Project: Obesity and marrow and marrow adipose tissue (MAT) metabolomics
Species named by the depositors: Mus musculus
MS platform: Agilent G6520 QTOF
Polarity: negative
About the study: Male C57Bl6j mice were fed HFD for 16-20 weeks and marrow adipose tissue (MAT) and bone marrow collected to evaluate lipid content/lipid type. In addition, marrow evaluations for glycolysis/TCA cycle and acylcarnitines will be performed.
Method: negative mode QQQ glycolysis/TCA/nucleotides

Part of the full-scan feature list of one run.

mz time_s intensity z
445.2 1750 4.1e2 -
316.0 1750 3.7e2 -
699.4 1750 3.4e2 -
287.1 1750 3.0e2 -
277.1 1751 3.5e2 -
212.9 1752 3.4e2 -
112.1 1753 5.8e2 -
381.0 1754 6.3e2 -
231.0 1754 4.4e2 -
514.3 1754 4.0e2 -
474.3 1755 4.3e2 -
276.1 1755 3.7e2 -
475.3 1756 3.7e2 -
233.1 1757 5.4e2 -
277.0 1757 5.1e2 -
130.1 1757 4.6e2 -
458.2 1757 3.2e2 -
468.2 1757 2.9e2 -
345.1 1758 7.3e2 -
329.1 1758 5.0e2 -
177.0 1758 3.2e2 -
288.1 1759 4.4e2 -
358.2 1759 3.8e2 -
381.0 1760 6.5e2 -
419.2 1762 3.5e2 -
313.9 1764 6.9e2 -
231.0 1764 5.4e2 -
155.9 1764 3.5e2 -
316.1 1765 3.9e2 -
661.4 1765 2.9e2 -
458.2 1766 3.0e2 -
350.9 1767 3.2e2 -
251.0 1768 3.6e2 -
261.0 1770 5.0e2 -
231.0 1771 4.6e2 -
171.0 1771 4.2e2 -
500.3 1771 3.4e2 -
447.3 1771 3.0e2 -
727.4 1772 3.3e2 -
277.0 1773 4.3e2 -
331.1 1773 3.7e2 -
291.1 1773 3.5e2 -
381.0 1774 6.2e2 -
397.9 1774 5.3e2 -
671.3 1775 3.8e2 -
471.3 1775 3.6e2 -
304.1 1775 3.2e2 -
231.0 1776 5.7e2 -
277.1 1776 3.1e2 -
449.3 1776 2.7e2 -
357.0 1777 4.0e2 -
401.2 1777 3.4e2 -
136.9 1778 5.1e2 -
214.9 1778 4.1e2 -
327.0 1779 9.4e2 -
253.2 1779 6.1e2 -
112.1 1779 4.1e2 -
388.1 1780 4.5e2 -
297.2 1781 5.5e2 -
251.0 1781 3.2e2 -
418.2 1782 4.9e2 -
447.3 1782 4.4e2 -
134.9 1783 7.4e2 -
169.0 1783 7.3e2 -
444.9 1783 2.6e2 -
368.9 1784 4.2e2 -
527.3 1785 3.6e2 -
491.3 1785 3.5e2 -
415.2 1785 3.4e2 -
348.9 1786 7.6e2 -
293.2 1787 5.7e2 -
171.1 1787 5.3e2 -
157.0 1787 4.1e2 -
532.3 1788 3.3e2 -
287.1 1788 2.7e2 -
248.0 1789 5.5e2 -
339.2 1790 3.4e2 -
471.3 1790 3.2e2 -
329.1 1791 4.6e2 -
350.9 1791 4.4e2 -
481.0 1791 3.2e2 -
697.3 1791 2.7e2 -
311.2 1793 9.6e2 -
130.1 1795 4.7e2 -
458.2 1795 3.9e2 -
211.9 1795 3.7e2 -
261.0 1796 6.1e2 -
297.2 1797 3.9e2 -
673.3 1797 3.3e2 -
433.3 1798 5.3e2 -
727.4 1799 3.1e2 -
347.1 1801 2.5e2 -
474.3 1802 4.3e2 -
171.1 1803 4.1e2 -
261.0 1803 3.8e2 -
473.3 1804 4.9e2 -
341.0 1804 3.7e2 -
235.9 1805 3.3e2 -
398.9 1806 3.9e2 -
181.0 1807 4.7e2 -
